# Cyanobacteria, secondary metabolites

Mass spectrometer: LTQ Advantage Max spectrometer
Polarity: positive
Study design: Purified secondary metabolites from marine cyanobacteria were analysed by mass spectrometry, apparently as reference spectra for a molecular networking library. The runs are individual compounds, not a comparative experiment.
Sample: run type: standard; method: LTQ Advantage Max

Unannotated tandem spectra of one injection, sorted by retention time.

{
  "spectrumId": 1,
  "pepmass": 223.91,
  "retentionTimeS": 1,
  "mz": [206.8548, 206.1236, 196.7731, 195.9357, 180.8823, 168.0536, 153.0350, 151.1117, 140.1256, 136.9459],
  "RelativeIntensity": [122, 281, 96, 212, 84, 999, 220, 201, 258, 103]
}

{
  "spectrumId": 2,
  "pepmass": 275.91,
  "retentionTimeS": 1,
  "mz": [273.3175, 264.2657, 259.2091, 258.1874, 252.8113, 230.9346, 224.1335, 221.8142, 217.1835],
  "RelativeIntensity": [151, 312, 75, 94, 999, 98, 68, 87, 184]
}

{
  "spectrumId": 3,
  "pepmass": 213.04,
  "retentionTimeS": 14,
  "mz": [195.1566, 176.9816, 171.2180, 168.8967, 168.1040, 167.0554, 149.1013, 141.1745, 99.1271, 97.0412],
  "RelativeIntensity": [999, 456, 82, 95, 85, 221, 115, 121, 81, 93]
}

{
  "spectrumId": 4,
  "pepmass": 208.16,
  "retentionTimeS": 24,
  "mz": [190.9286, 190.0696, 184.9247, 179.9667, 163.1967, 152.1207, 148.0864, 146.1560, 133.0367, 105.0346],
  "RelativeIntensity": [128, 652, 999, 402, 143, 433, 785, 268, 123, 179]
}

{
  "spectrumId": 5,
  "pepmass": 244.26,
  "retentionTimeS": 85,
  "mz": [239.1867, 232.1931, 225.9341, 222.0538, 220.9804, 218.9959, 200.1550, 197.9932, 187.0956, 134.9977],
  "RelativeIntensity": [378, 259, 223, 96, 999, 102, 78, 91, 89, 75]
}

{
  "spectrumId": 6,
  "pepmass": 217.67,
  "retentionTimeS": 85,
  "mz": [198.9883, 194.9790, 176.9666, 173.0944, 161.0931, 157.0967, 155.0688, 147.1501, 131.9800, 111.0124],
  "RelativeIntensity": [638, 735, 137, 449, 161, 148, 999, 325, 433, 217]
}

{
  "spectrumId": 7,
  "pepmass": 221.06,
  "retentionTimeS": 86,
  "mz": [205.2274, 202.9330, 197.9097, 193.0344, 184.9530, 179.7933, 179.0354, 160.1810, 146.8311, 126.9822],
  "RelativeIntensity": [151, 621, 999, 195, 249, 231, 209, 209, 202, 148]
}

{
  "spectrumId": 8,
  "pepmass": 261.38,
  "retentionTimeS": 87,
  "mz": [255.1428, 243.1187, 237.8466, 237.0488, 228.9751, 225.1275, 217.0754, 200.8988, 189.1493, 162.9770],
  "RelativeIntensity": [64, 999, 79, 49, 49, 42, 193, 125, 68, 41]
}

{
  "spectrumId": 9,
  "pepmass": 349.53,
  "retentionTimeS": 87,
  "mz": [332.2468, 331.2036, 306.1309, 305.1490, 291.9674, 290.7086, 287.1295, 280.8974, 261.0557, 232.8028],
  "RelativeIntensity": [214, 617, 150, 674, 155, 614, 108, 999, 242, 220]
}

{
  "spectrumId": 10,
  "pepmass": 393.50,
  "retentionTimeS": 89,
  "mz": [384.3357, 375.9602, 375.1503, 374.4439, 366.8457, 366.1832, 364.4315, 334.9752, 328.1301, 278.8937],
  "RelativeIntensity": [174, 362, 588, 105, 393, 999, 110, 166, 141, 269]
}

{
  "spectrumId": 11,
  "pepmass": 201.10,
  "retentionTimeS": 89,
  "mz": [183.1890, 176.9828, 164.9591, 157.0676, 82.8985, 80.8972],
  "RelativeIntensity": [108, 125, 351, 78, 999, 579]
}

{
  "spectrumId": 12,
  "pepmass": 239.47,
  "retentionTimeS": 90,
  "mz": [221.2096, 211.8403, 210.2451, 196.9004, 194.8687, 180.9152, 177.0838, 133.0859, 88.9545, 82.8665],
  "RelativeIntensity": [601, 135, 255, 119, 231, 999, 172, 576, 531, 132]
}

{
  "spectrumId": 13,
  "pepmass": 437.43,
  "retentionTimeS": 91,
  "mz": [419.0879, 400.9214, 393.3311, 390.6867, 377.0965, 368.9379, 349.0767, 320.7057, 318.7595, 300.8356],
  "RelativeIntensity": [857, 359, 536, 321, 590, 999, 270, 500, 409, 398]
}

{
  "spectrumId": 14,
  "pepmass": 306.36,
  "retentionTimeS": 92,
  "mz": [288.1005, 282.8896, 278.7472, 277.7611, 262.0841, 261.0250, 248.8835, 246.9660, 238.8989, 164.9457],
  "RelativeIntensity": [500, 194, 999, 188, 278, 156, 118, 158, 513, 731]
}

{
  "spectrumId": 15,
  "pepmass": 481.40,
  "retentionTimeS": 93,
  "mz": [463.3752, 452.3726, 437.2884, 434.7428, 422.8839, 420.7680, 413.9106, 412.6608, 362.7985, 354.8799],
  "RelativeIntensity": [281, 204, 337, 122, 160, 138, 103, 999, 131, 103]
}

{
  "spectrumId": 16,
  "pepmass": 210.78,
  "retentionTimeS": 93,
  "mz": [192.8289, 191.8064, 182.1063, 179.1113, 170.1263, 168.8504, 167.0860, 149.9836, 91.0675, 82.8895],
  "RelativeIntensity": [881, 441, 352, 833, 220, 242, 456, 559, 228, 999]
}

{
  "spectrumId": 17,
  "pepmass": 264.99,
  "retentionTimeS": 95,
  "mz": [241.8432, 241.1630, 134.9885, 82.8822, 80.9262],
  "RelativeIntensity": [999, 246, 151, 147, 72]
}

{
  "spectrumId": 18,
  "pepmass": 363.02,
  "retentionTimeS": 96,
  "mz": [311.9278, 305.1565, 294.7941, 226.8654],
  "RelativeIntensity": [78, 411, 897, 999]
}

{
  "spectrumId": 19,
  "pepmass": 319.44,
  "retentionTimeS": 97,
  "mz": [295.6939, 261.0918, 250.8619, 205.8959, 204.8691, 164.8440],
  "RelativeIntensity": [64, 156, 47, 127, 999, 42]
}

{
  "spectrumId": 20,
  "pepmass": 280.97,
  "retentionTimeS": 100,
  "mz": [275.2279, 257.7181, 257.0333, 239.9670, 222.9241, 166.8740, 164.9274],
  "RelativeIntensity": [225, 999, 295, 79, 72, 87, 207]
}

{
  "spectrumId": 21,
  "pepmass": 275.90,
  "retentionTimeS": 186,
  "mz": [265.8762, 260.7322, 257.0333, 255.9806, 252.9939, 240.1802, 215.2607, 204.1346, 161.1354, 87.9670],
  "RelativeIntensity": [135, 155, 165, 162, 999, 249, 631, 265, 114, 254]
}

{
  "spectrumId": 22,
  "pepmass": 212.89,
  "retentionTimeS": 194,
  "mz": [196.0310, 195.0201, 185.0164, 180.9622, 163.1877, 128.8944, 121.0765, 120.0150, 119.0826, 93.9714],
  "RelativeIntensity": [195, 999, 74, 110, 153, 75, 58, 91, 701, 487]
}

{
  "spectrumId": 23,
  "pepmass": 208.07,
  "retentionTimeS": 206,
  "mz": [195.8541, 190.9858, 190.1037, 184.9420, 180.0430, 152.0189, 148.1835, 124.0890, 105.0952, 89.1250],
  "RelativeIntensity": [134, 77, 476, 999, 334, 382, 571, 78, 125, 161]
}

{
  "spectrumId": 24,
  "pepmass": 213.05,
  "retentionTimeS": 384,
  "mz": [196.0988, 195.1276, 185.1937, 182.9720, 177.1397, 166.9215, 130.9835, 129.0060, 121.0549, 98.9061],
  "RelativeIntensity": [115, 999, 278, 211, 912, 123, 110, 129, 114, 182]
}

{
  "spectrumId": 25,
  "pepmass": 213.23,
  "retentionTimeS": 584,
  "mz": [195.0576, 185.0101, 181.1677, 177.1120, 167.0489, 153.9923, 152.8932, 149.0334, 121.1344, 118.1392],
  "RelativeIntensity": [999, 140, 204, 831, 212, 102, 183, 195, 95, 169]
}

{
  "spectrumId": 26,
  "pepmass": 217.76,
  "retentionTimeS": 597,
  "mz": [203.2308, 200.2409, 199.1816, 194.9267, 174.0858, 161.1120, 156.0681, 147.1386, 129.1253, 110.9341],
  "RelativeIntensity": [417, 350, 999, 334, 304, 519, 409, 304, 951, 298]
}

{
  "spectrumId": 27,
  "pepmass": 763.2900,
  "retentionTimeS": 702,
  "mz": [745.4875, 744.8424, 727.5114, 726.8917, 709.2812, 708.6686, 691.3331, 673.3405, 655.2826, 637.4055],
  "RelativeIntensity": [958, 160, 674, 422, 910, 158, 999, 887, 691, 355]
}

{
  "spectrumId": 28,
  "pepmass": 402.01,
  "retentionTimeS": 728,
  "mz": [392.4761, 384.3708, 383.4132, 375.3269, 374.4271, 352.4094, 343.3314, 318.0927],
  "RelativeIntensity": [241, 51, 991, 70, 999, 79, 44, 63]
}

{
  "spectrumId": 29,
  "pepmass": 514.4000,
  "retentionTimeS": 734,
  "mz": [497.2904, 370.2108, 281.1739],
  "RelativeIntensity": [999, 154, 771]
}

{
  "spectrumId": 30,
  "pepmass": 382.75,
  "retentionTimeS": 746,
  "mz": [374.3047, 373.3392, 365.3480, 364.3209, 355.2608, 350.7904, 346.0931, 282.1312, 229.2796, 217.2599],
  "RelativeIntensity": [444, 399, 999, 998, 701, 263, 187, 272, 166, 145]
}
